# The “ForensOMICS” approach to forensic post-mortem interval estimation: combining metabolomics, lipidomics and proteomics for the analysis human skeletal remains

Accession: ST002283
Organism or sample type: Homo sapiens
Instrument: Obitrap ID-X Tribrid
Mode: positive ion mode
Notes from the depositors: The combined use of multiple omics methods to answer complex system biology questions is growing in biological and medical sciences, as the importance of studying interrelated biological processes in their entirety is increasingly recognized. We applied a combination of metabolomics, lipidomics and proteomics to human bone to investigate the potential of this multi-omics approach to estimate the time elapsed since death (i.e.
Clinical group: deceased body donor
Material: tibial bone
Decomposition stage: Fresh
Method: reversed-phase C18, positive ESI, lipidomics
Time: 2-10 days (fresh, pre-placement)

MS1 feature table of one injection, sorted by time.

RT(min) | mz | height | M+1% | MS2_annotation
11.00 | 738.6626 | 7.4e6 | 53 |
11.00 | 922.8091 | 3.7e6 | 65 |
11.01 | 764.6780 | 1.7e7 | 55 |
11.01 | 792.7076 | 1.1e7 | 52 |
11.03 | 864.7664 | 5.2e6 | 64 |
11.04 | 790.6937 | 1.6e7 | 57 | TG 46:3, C49H88O6 [M+NH4]+
11.06 | 818.7229 | 9.3e6 | 51 |
11.08 | 844.7392 | 1.0e7 | 57 |
11.09 | 816.7094 | 2.0e7 | 57 |
11.09 | 891.7856 | 7.0e6 | - |
11.14 | 945.8326 | 5.7e6 | - |
11.21 | 842.7248 | 1.1e7 | 64 | TG 50:5, C53H92O6 [M+NH4]+
11.21 | 870.7543 | 8.2e6 | 52 |
11.24 | 868.7406 | 1.3e7 | 59 | TG 52:6, C55H94O6 [M+NH4]+
11.24 | 897.7733 | 4.4e6 | - |
11.24 | 964.8552 | 3.1e6 | 60 |
11.24 | 937.8275 | 3.1e6 | - |
11.27 | 894.7564 | 2.3e7 | 62 |
11.27 | 922.7867 | 1.4e7 | 61 |
11.35 | 948.8597 | 3.2e6 | 64 |
11.45 | 740.6785 | 7.1e6 | 48 |
11.45 | 910.7511 | 3.1e6 | 65 |
11.46 | 766.6939 | 2.8e7 | 55 | TG 44:1, C47H88O6 [M+NH4]+
11.46 | 794.7212 | 1.9e7 | 50 |
11.48 | 920.8277 | 1.1e7 | 55 |
11.48 | 920.7717 | 4.8e6 | - | C59H98O6 [M+NH4]+
11.49 | 892.7980 | 1.2e7 | 65 | C55H106NO7+
11.49 | 918.8137 | 1.0e7 | 68 | C57H104O7 [M+NH4]+
11.50 | 946.8451 | 6.6e6 | 64 |
11.51 | 792.7096 | 7.0e7 | 52 |
11.51 | 797.6648 | 3.3e6 | - |
11.51 | 921.7751 | 3.2e6 | - |
11.52 | 818.7252 | 1.2e8 | 58 |
11.52 | 846.7527 | 5.2e7 | 53 |
11.52 | 823.6804 | 5.2e6 | 56 |
11.58 | 872.7675 | 4.8e7 | 49 |
11.58 | 849.6954 | 4.8e6 | 60 | C53H94NaO6+
11.58 | 844.7402 | 1.1e8 | 57 | TG 50:4, C53H94O6 [M+NH4]+
11.58 | 766.6936 | 7.6e6 | 51 | TG 44:1, C47H88O6 [M+NH4]+
11.58 | 526.4328 | 7.5e6 | 31 |
11.58 | 570.4590 | 6.5e6 | 32 |
11.58 | 614.4852 | 6.1e6 | 36 |
11.58 | 658.5117 | 4.9e6 | 43 |
11.58 | 556.4432 | 4.3e6 | 25 |
11.58 | 512.4172 | 4.1e6 | 28 |
11.58 | 702.5381 | 4.1e6 | 36 |
11.58 | 600.4697 | 3.8e6 | 32 |
11.58 | 644.4959 | 3.6e6 | 25 |
11.59 | 875.7112 | 4.6e6 | 56 |
11.65 | 896.7716 | 1.1e8 | 63 | TG 54:6, C57H98O6 [M+NH4]+
11.65 | 870.7559 | 1.0e8 | 59 | TG 52:5, C55H96O6 [M+NH4]+
11.67 | 924.8025 | 3.1e7 | 66 |
11.67 | 901.7266 | 4.9e6 | 64 |
11.70 | 920.7715 | 4.0e6 | 67 |
11.70 | 780.7093 | 3.4e6 | 42 | TG 45:1, C48H90O6 [M+NH4]+
11.74 | 806.7249 | 6.4e6 | 54 | TG 47:2, C50H92O6 [M+NH4]+
11.77 | 832.7408 | 1.0e7 | 62 | TG 49:3, C52H94O6 [M+NH4]+
11.78 | 860.7693 | 6.6e6 | 48 |
11.81 | 858.7564 | 1.2e7 | 60 | TG 51:4, C54H96O6 [M+NH4]+
11.82 | 886.7863 | 6.6e6 | 59 |
11.84 | 912.8033 | 3.0e6 | 70 |
11.85 | 884.7719 | 6.3e6 | 63 |
11.87 | 948.8034 | 3.9e6 | 80 |
11.88 | 922.7874 | 2.0e7 | 68 | TG 56:7, C59H100O6 [M+NH4]+
11.88 | 950.8180 | 9.9e6 | 63 |
11.95 | 794.7248 | 8.7e7 | 57 |
11.95 | 849.7712 | 2.8e7 | 30 |
11.95 | 768.7092 | 1.2e7 | 55 |
11.95 | 825.6958 | 5.1e6 | 52 | C51H94O6 [M+Na]+
11.96 | 820.7404 | 1.8e8 | 58 | TG 48:2, C51H94O6 [M+NH4]+
11.98 | 846.7558 | 3.1e8 | 59 | TG 50:3, C53H96O6 [M+NH4]+
11.98 | 875.7857 | 3.2e7 | 29 |
11.98 | 851.7107 | 5.8e6 | 51 | C53H96O6 [M+Na]+
12.04 | 872.7714 | 4.7e8 | 61 |
12.09 | 898.7868 | 3.5e8 | 64 | TG 54:5, C57H100O6 [M+NH4]+
12.09 | 926.8176 | 5.2e7 | 65 |
12.09 | 877.7265 | 7.5e6 | 56 |
12.09 | 903.7420 | 6.1e6 | 61 | C57H100O6 [M+Na]+
12.11 | 922.7868 | 6.4e6 | 77 |
12.15 | 820.7405 | 2.1e7 | - | TG 48:2, C51H94O6 [M+NH4]+
12.15 | 794.7250 | 5.1e6 | 57 |
12.15 | 822.7492 | 4.3e6 | 31 |
12.15 | 896.7716 | 3.3e6 | 62 | TG 54:6, C57H98O6 [M+NH4]+
12.18 | 808.7406 | 9.6e6 | 58 |
12.19 | 836.7662 | 6.5e6 | 39 |
12.22 | 834.7562 | 2.4e7 | 59 | TG 49:2, C52H96O6 [M+NH4]+
12.24 | 860.7714 | 5.5e7 | 60 | TG 51:3, C54H98O6 [M+NH4]+
12.24 | 886.7872 | 2.6e7 | 67 | TG 53:4, C56H100O6 [M+NH4]+
12.24 | 888.8007 | 2.3e7 | 56 |
12.24 | 950.8187 | 6.6e6 | 74 | TG 58:7, C61H104O6 [M+NH4]+
12.24 | 865.7267 | 3.4e6 | - | C54H98O6 [M+Na]+
12.27 | 914.8180 | 9.3e6 | 62 |
12.30 | 924.8030 | 2.1e7 | 67 | TG 56:6, C59H102O6 [M+NH4]+
12.30 | 952.8330 | 8.6e6 | 67 |
12.33 | 872.7714 | 7.0e7 | 60 |
12.33 | 898.7872 | 6.1e7 | 62 |
12.33 | 846.7557 | 3.3e7 | 60 | TG 50:3, C53H96O6 [M+NH4]+
12.33 | 820.7403 | 1.6e7 | 56 |
12.33 | 794.7246 | 4.0e6 | - | C49H96NO6+
12.40 | 853.7268 | 5.2e6 | 58 | C53H98O6 [M+Na]+
12.41 | 848.7716 | 3.2e8 | 60 | TG 50:2, C53H98O6 [M+NH4]+
12.41 | 822.7563 | 1.5e8 | 57 | TG 48:1, C51H96O6 [M+NH4]+
12.41 | 877.8004 | 3.2e7 | 26 |
12.41 | 796.7406 | 9.8e6 | 64 | TG 46:0, C49H94O6 [M+NH4]+
12.47 | 874.7872 | 6.1e8 | 61 |
12.47 | 880.7454 | 3.6e6 | - |
12.49 | 900.8024 | 3.9e8 | 64 |
12.50 | 879.7422 | 6.0e6 | - |
12.55 | 928.8330 | 3.7e7 | 63 |
12.56 | 905.7576 | 5.4e6 | 70 |
12.65 | 862.7874 | 5.6e7 | 61 | TG 51:2, C54H100O6 [M+NH4]+
12.65 | 888.8031 | 3.4e7 | 65 | TG 53:3, C56H102O6 [M+NH4]+
12.65 | 890.8154 | 2.3e7 | 54 |
12.65 | 926.8181 | 1.5e7 | 70 | TG 56:5, C59H104O6 [M+NH4]+
12.65 | 952.8345 | 6.8e6 | 64 | TG 58:6, C61H106O6 [M+NH4]+
12.65 | 954.8480 | 5.8e6 | 61 |
12.65 | 867.7427 | 3.1e6 | 64 |
12.66 | 836.7717 | 2.4e7 | 58 | TG 49:1, C52H98O6 [M+NH4]+
12.73 | 916.8336 | 1.1e7 | 62 |
12.73 | 914.8186 | 4.9e6 | 72 | TG 55:4, C58H104O6 [M+NH4]+
12.80 | 874.7873 | 2.4e7 | 63 | TG 52:3, C55H100O6 [M+NH4]+
12.80 | 900.8028 | 1.8e7 | 73 |
12.80 | 926.8185 | 1.1e7 | 63 | TG 56:5, C59H104O6 [M+NH4]+
12.80 | 848.7715 | 1.0e7 | 56 | TG 50:2, C53H98O6 [M+NH4]+
12.80 | 822.7562 | 3.5e6 | 60 | TG 48:1, C51H96O6 [M+NH4]+
12.81 | 872.7720 | 4.6e6 | 59 |
12.81 | 898.7873 | 3.2e6 | 62 | C57H104NO6+
12.87 | 881.7577 | 6.3e6 | 57 | C55H102O6 [M+Na]+
12.91 | 876.8026 | 5.6e8 | 61 | TG 52:2, C55H102O6 [M+NH4]+
12.91 | 902.8180 | 3.5e8 | 62 | TG 54:3, C57H104O6 [M+NH4]+
12.91 | 850.7869 | 1.6e8 | 60 |
12.91 | 928.8334 | 1.4e7 | 68 | TG 56:4, C59H106O6 [M+NH4]+
12.91 | 824.7713 | 6.8e6 | 62 |
12.95 | 874.7871 | 1.2e7 | 61 |
12.95 | 900.8026 | 7.4e6 | 66 |
12.95 | 848.7712 | 4.8e6 | 59 | TG 50:2, C53H98O6 [M+NH4]+
12.98 | 930.8486 | 3.1e7 | 65 |
12.98 | 907.7732 | 5.3e6 | 71 | C57H104O6 [M+Na]+
13.07 | 858.7926 | 3.5e6 | 61 | C55H100O5 [M+NH4]+
13.08 | 874.7868 | 9.0e7 | 60 |
13.08 | 876.8009 | 6.0e7 | - | TG 52:2, C55H102O6 [M+NH4]+
13.08 | 900.8023 | 5.5e7 | 66 |
13.08 | 848.7710 | 4.0e7 | 57 | TG 50:2, C53H98O6 [M+NH4]+
13.08 | 872.7713 | 1.6e7 | 67 |
13.08 | 822.7556 | 1.4e7 | - |
13.08 | 898.7870 | 1.2e7 | 64 |
13.08 | 526.4327 | 1.2e7 | 28 |
13.08 | 570.4589 | 1.2e7 | 27 |
13.08 | 614.4852 | 9.9e6 | 35 |
13.08 | 482.4069 | 9.8e6 | 24 |
13.08 | 846.7559 | 8.2e6 | 60 |
13.08 | 658.5118 | 8.2e6 | 32 |
13.08 | 438.3805 | 6.5e6 | 22 |
13.08 | 600.4697 | 6.5e6 | 28 |
13.08 | 512.4173 | 6.4e6 | 30 |
13.08 | 556.4432 | 6.1e6 | 35 |
13.08 | 726.0243 | 5.9e6 | 13 |
13.08 | 468.3910 | 5.9e6 | 27 |
13.08 | 748.0373 | 5.9e6 | 16 |
13.08 | 702.5381 | 5.8e6 | 39 |
13.08 | 769.5487 | 5.3e6 | 90 |
13.08 | 791.5612 | 4.8e6 | 72 |
13.08 | 746.5647 | 4.6e6 | 40 |
13.08 | 644.4960 | 4.5e6 | 30 |
13.08 | 424.3651 | 4.2e6 | 22 |
13.08 | 820.7403 | 3.8e6 | - |
13.08 | 733.5197 | 3.8e6 | 84 |
13.08 | 813.5750 | 3.7e6 | 86 |
13.08 | 688.5222 | 3.6e6 | 41 |
13.08 | 862.7865 | 3.5e6 | - |
13.08 | 777.5456 | 3.5e6 | 55 |
13.08 | 926.8166 | 3.2e6 | - |
13.08 | 790.5902 | 3.1e6 | 42 |
13.12 | 918.8488 | 9.1e6 | 58 |
13.12 | 916.8343 | 5.3e6 | 67 | TG 55:3, C58H106O6 [M+NH4]+
13.13 | 890.8187 | 2.2e7 | 64 | TG 53:2, C56H104O6 [M+NH4]+
13.13 | 874.7874 | 1.1e7 | 63 |
13.13 | 864.8031 | 1.1e7 | 64 | TG 51:1, C54H102O6 [M+NH4]+
13.13 | 900.8029 | 7.8e6 | 63 |
13.13 | 848.7716 | 5.2e6 | 56 | TG 50:2, C53H98O6 [M+NH4]+
13.24 | 874.7875 | 4.3e6 | 61 |
13.24 | 900.8029 | 3.1e6 | 63 |
13.33 | 958.8813 | 4.8e6 | 66 |
13.34 | 930.8501 | 1.9e7 | 70 |
13.35 | 932.8647 | 2.8e7 | 61 |
13.35 | 909.7897 | 6.0e6 | 55 | C57H106O6 [M+Na]+
13.36 | 905.8380 | 8.3e7 | - |
13.38 | 874.7880 | 8.2e7 | 59 |
13.38 | 876.8016 | 5.8e7 | 53 | TG 52:2, C55H102O6 [M+NH4]+
13.38 | 900.8035 | 5.3e7 | 63 |
13.38 | 902.8175 | 4.8e7 | 56 |
13.38 | 848.7721 | 3.4e7 | 61 | TG 50:2, C53H98O6 [M+NH4]+
13.38 | 872.7726 | 1.4e7 | 58 |
13.38 | 822.7566 | 1.0e7 | - |
13.38 | 898.7882 | 1.0e7 | - | C55H105NNaO6+
13.38 | 846.7566 | 6.6e6 | 59 | TG 50:3, C53H96O6 [M+NH4]+
13.38 | 928.8336 | 4.1e6 | 67 | C59H110NO6+
13.40 | 904.8347 | 1.3e8 | - | TG 54:2, C57H106O6 [M+NH4]+
13.40 | 878.8189 | 7.0e7 | 62 | TG 52:1, C55H104O6 [M+NH4]+
13.40 | 906.8438 | 4.0e7 | 34 |
13.40 | 883.7744 | 3.4e6 | 51 | C55H104O6 [M+Na]+
13.63 | 862.8236 | 5.5e6 | 59 | C55H108NO5+
13.65 | 836.8081 | 3.3e6 | 56 | C53H106NO5+
13.77 | 874.7866 | 3.7e6 | 61 |
13.82 | 932.8659 | 5.3e6 | 70 | TG 56:2, C59H110O6 [M+NH4]+
13.84 | 906.8501 | 1.1e7 | 64 | TG 54:1, C57H108O6 [M+NH4]+
13.84 | 934.8795 | 5.0e6 | 57 |
13.95 | 874.7876 | 1.1e7 | 62 |
13.95 | 876.8018 | 9.3e6 | 53 | TG 52:2, C55H102O6 [M+NH4]+
13.95 | 902.8178 | 9.2e6 | 58 | TG 54:3, C57H104O6 [M+NH4]+
13.95 | 900.8031 | 7.4e6 | 67 |
13.95 | 848.7716 | 4.3e6 | 62 | TG 50:2, C53H98O6 [M+NH4]+
14.02 | 874.7873 | 6.4e6 | 62 |
14.02 | 902.8174 | 6.2e6 | - | TG 54:3, C57H104O6 [M+NH4]+
14.02 | 876.8015 | 6.1e6 | 56 |
14.02 | 900.8027 | 4.5e6 | 68 |
14.02 | 904.8313 | 3.1e6 | - |
14.08 | 874.7871 | 3.8e6 | 62 |
14.26 | 874.7881 | 7.6e7 | - |
14.26 | 526.4330 | 5.2e7 | 28 |
14.26 | 900.8036 | 5.0e7 | - |
14.26 | 570.4592 | 4.8e7 | 25 | C29H64NO9+
14.26 | 872.7729 | 4.5e7 | 63 |
14.26 | 932.7928 | 4.1e7 | 60 |
14.26 | 482.4070 | 3.9e7 | 30 |
14.26 | 614.4855 | 3.9e7 | 31 |
14.26 | 848.7720 | 3.6e7 | - | TG 50:2, C53H98O6 [M+NH4]+
14.26 | 906.7771 | 3.6e7 | 50 |
14.26 | 658.5122 | 3.4e7 | 36 |
14.26 | 930.7782 | 3.4e7 | 67 |
14.26 | 512.4174 | 3.1e7 | 30 |
14.26 | 898.7883 | 2.8e7 | 59 | C57H100O6 [M+NH4]+
14.26 | 877.8069 | 2.8e7 | - |
14.26 | 904.7625 | 2.7e7 | 74 |
14.26 | 556.4435 | 2.7e7 | 33 |
14.26 | 600.4700 | 2.6e7 | 33 |
14.26 | 681.4962 | 2.4e7 | 93 |
14.26 | 846.7571 | 2.4e7 | - | TG 50:3, C53H96O6 [M+NH4]+
14.26 | 468.3911 | 2.4e7 | 34 |
14.26 | 659.4832 | 2.4e7 | 73 |
14.26 | 914.7817 | 2.4e7 | 52 | C57H100O7 [M+NH4]+
14.26 | 725.5231 | 2.4e7 | 94 |
14.26 | 703.5095 | 2.3e7 | 84 |
14.26 | 702.5386 | 2.2e7 | 35 |
14.26 | 438.3806 | 2.2e7 | 30 |
14.26 | 916.7978 | 2.1e7 | 54 |
14.26 | 637.4702 | 2.1e7 | 67 |
14.26 | 890.7824 | 1.9e7 | 61 |
14.26 | 747.5359 | 1.9e7 | 91 |
14.26 | 888.7662 | 1.8e7 | 58 | C55H98O7 [M+NH4]+
14.26 | 644.4963 | 1.8e7 | 45 |
14.26 | 689.4939 | 1.7e7 | 63 |
14.26 | 746.5648 | 1.6e7 | 39 |
14.26 | 769.5492 | 1.6e7 | 95 |
14.26 | 850.7858 | 1.5e7 | - |
14.26 | 667.4810 | 1.4e7 | 88 |
14.26 | 615.4565 | 1.4e7 | 79 |
14.26 | 688.5226 | 1.4e7 | 46 |
14.26 | 424.3651 | 1.3e7 | 27 |
14.26 | 733.5207 | 1.3e7 | 78 |
14.26 | 791.5618 | 1.3e7 | 66 |
14.26 | 928.7617 | 1.3e7 | 64 | C55H103NNaO8+
14.26 | 645.4677 | 1.2e7 | 56 |
14.26 | 711.5077 | 1.2e7 | 98 |
14.26 | 540.4487 | 1.2e7 | 26 |
14.26 | 813.5754 | 1.1e7 | 83 |
14.26 | 878.7448 | 1.1e7 | 81 |
14.26 | 822.7563 | 1.1e7 | - | TG 48:1, C51H96O6 [M+NH4]+
14.26 | 755.5336 | 1.1e7 | 77 |
14.26 | 593.4441 | 1.0e7 | 52 |
14.26 | 623.4545 | 9.7e6 | 69 |
14.26 | 912.7664 | 9.3e6 | 61 |
14.26 | 896.7720 | 8.9e6 | - |
14.26 | 881.7618 | 8.8e6 | 40 |
14.26 | 638.5734 | 8.6e6 | 34 | C39H72O5 [M+NH4]+
14.26 | 844.7416 | 8.6e6 | 46 |
14.26 | 732.5494 | 8.6e6 | 31 |
14.26 | 790.5912 | 8.5e6 | 45 |
14.26 | 886.7521 | 8.5e6 | 59 |
14.26 | 571.4300 | 8.4e6 | 31 |
14.26 | 496.4227 | 8.4e6 | 35 |
14.26 | 880.7583 | 8.3e6 | - |
14.26 | 579.4282 | 8.2e6 | 47 |
14.26 | 857.6015 | 8.1e6 | 54 |
14.26 | 584.4748 | 8.0e6 | 52 |
14.26 | 394.3544 | 7.9e6 | 20 |
14.26 | 636.5581 | 7.8e6 | 43 |
14.26 | 835.5879 | 7.8e6 | 115 |
14.26 | 902.7470 | 7.7e6 | 72 |
14.26 | 628.5012 | 7.7e6 | 43 |
14.26 | 377.3281 | 7.7e6 | - |
14.26 | 777.5461 | 7.6e6 | 78 |
14.26 | 601.4413 | 7.5e6 | 72 |
14.26 | 1036.7743 | 7.5e6 | - |
14.26 | 1080.8007 | 7.3e6 | 66 |
14.26 | 992.7480 | 7.3e6 | 52 |
14.26 | 452.3964 | 7.1e6 | - |
14.26 | 821.7453 | 6.9e6 | - |
14.26 | 922.7728 | 6.9e6 | 66 |
14.26 | 948.7886 | 6.8e6 | 55 |
14.26 | 834.6168 | 6.5e6 | 37 |
14.26 | 904.6959 | 6.5e6 | - |
14.26 | 816.7073 | 6.4e6 | 38 |
14.26 | 663.4560 | 6.4e6 | - |
14.26 | 584.4384 | 6.2e6 | 27 |
14.26 | 496.3864 | 6.2e6 | 16 |
14.26 | 540.4124 | 6.2e6 | 33 |
14.26 | 818.7261 | 6.2e6 | 77 |
14.26 | 776.5750 | 6.1e6 | 22 |
14.26 | 950.8033 | 6.1e6 | 43 |
14.26 | 1124.8270 | 6.0e6 | 81 |
14.26 | 948.7220 | 5.9e6 | 59 |
14.26 | 1168.8530 | 5.7e6 | 73 |
14.26 | 549.4176 | 5.6e6 | - |
14.26 | 628.4649 | 5.6e6 | 25 |
14.26 | 672.5279 | 5.4e6 | 40 |
14.26 | 880.1168 | 5.4e6 | - |
14.26 | 862.7511 | 5.3e6 | 56 |
14.26 | 871.7584 | 5.3e6 | - |
14.26 | 766.6583 | 5.3e6 | 38 |
14.26 | 821.5719 | 5.2e6 | 97 |
14.26 | 792.6731 | 5.2e6 | 43 |
14.26 | 452.3600 | 5.1e6 | - |
14.26 | 799.5598 | 5.1e6 | 122 |
14.26 | 772.6169 | 4.9e6 | 40 |
14.26 | 946.7724 | 4.9e6 | 68 |
14.26 | 864.7653 | 4.9e6 | - |
14.26 | 716.5546 | 4.8e6 | 48 |
14.26 | 924.7939 | 4.8e6 | 52 |
14.26 | 664.4625 | 4.5e6 | 31 |
14.26 | 672.4917 | 4.5e6 | 37 |
14.26 | 878.6435 | 4.4e6 | - |
14.26 | 816.6424 | 4.4e6 | 48 |
14.26 | 860.6697 | 4.3e6 | 71 |
14.26 | 716.5173 | 4.2e6 | 71 |
14.26 | 764.6419 | 4.0e6 | 58 |
14.26 | 557.4149 | 4.0e6 | 96 |
14.26 | 920.7548 | 4.0e6 | 81 |
14.26 | 901.6281 | 4.0e6 | 147 |
14.26 | 853.7314 | 4.0e6 | 80 |
14.26 | 876.7258 | 4.0e6 | - |
14.26 | 684.5651 | 3.9e6 | - |
14.26 | 527.4039 | 3.8e6 | - |
14.26 | 380.3387 | 3.7e6 | - |
14.26 | 855.7455 | 3.7e6 | 48 |
14.26 | 680.4819 | 3.7e6 | - |
14.26 | 1052.7697 | 3.6e6 | - |
14.26 | 788.6117 | 3.6e6 | - |
14.26 | 1140.8213 | 3.6e6 | - |
14.26 | 808.6676 | 3.6e6 | - |
14.26 | 760.5435 | 3.5e6 | - |
14.26 | 728.5904 | 3.5e6 | - |
14.26 | 1008.7428 | 3.5e6 | 66 |
14.26 | 820.6017 | 3.4e6 | - |
14.26 | 960.8232 | 3.4e6 | 63 |
14.26 | 1096.7967 | 3.4e6 | 77 |
14.26 | 964.7160 | 3.4e6 | 55 |
14.26 | 744.5857 | 3.4e6 | - |
14.26 | 650.6461 | 3.4e6 | 49 |
14.26 | 576.4122 | 3.3e6 | - |
14.26 | 792.7109 | 3.3e6 | 58 |
14.26 | 648.6315 | 3.2e6 | 67 |
14.26 | 852.7280 | 3.2e6 | - |
14.26 | 860.7356 | 3.2e6 | 45 |
14.26 | 956.7944 | 3.1e6 | - |
14.26 | 990.8348 | 3.1e6 | - |
14.26 | 640.5386 | 3.1e6 | - |
14.26 | 876.6652 | 3.1e6 | - |
14.26 | 920.6907 | 3.1e6 | - |
14.26 | 782.6517 | 3.0e6 | 57 |
14.26 | 610.5423 | 3.0e6 | - |
14.26 | 832.6376 | 3.0e6 | 64 |
14.26 | 535.9038 | 3.0e6 | - |
14.29 | 879.6157 | 3.2e6 | - |
14.33 | 950.8040 | 3.5e6 | - |
14.33 | 1168.8536 | 3.3e6 | 63 |
14.33 | 858.1031 | 3.1e6 | - |
14.33 | 992.7486 | 3.0e6 | 64 |
14.36 | 876.8021 | 3.4e7 | - |
14.36 | 875.7918 | 3.0e7 | - |
14.36 | 902.8179 | 2.9e7 | 57 |
14.36 | 932.7930 | 2.1e7 | 56 |
14.36 | 901.8072 | 2.1e7 | - |
14.36 | 906.7768 | 1.8e7 | 60 |
14.36 | 930.7781 | 1.5e7 | 66 |
14.36 | 482.4079 | 1.5e7 | 27 |
14.36 | 904.7622 | 1.4e7 | 75 |
14.36 | 849.7763 | 1.2e7 | - |
14.36 | 916.7978 | 1.1e7 | 56 |
14.36 | 914.7829 | 1.0e7 | 63 | C57H100O7 [M+NH4]+
14.36 | 890.7825 | 1.0e7 | 56 |
14.36 | 847.7608 | 9.7e6 | - |
14.36 | 888.7675 | 9.5e6 | 54 | C55H98O7 [M+NH4]+
14.36 | 468.3921 | 9.5e6 | 28 |
14.36 | 438.3814 | 8.5e6 | 26 |
14.36 | 820.7416 | 7.4e6 | 59 | TG 48:2, C51H94O6 [M+NH4]+
14.36 | 878.8128 | 6.9e6 | 31 |
14.36 | 870.7575 | 6.0e6 | 69 | C55H96O6 [M+NH4]+
14.36 | 928.7630 | 5.4e6 | 66 |
14.36 | 851.7909 | 5.0e6 | 28 |
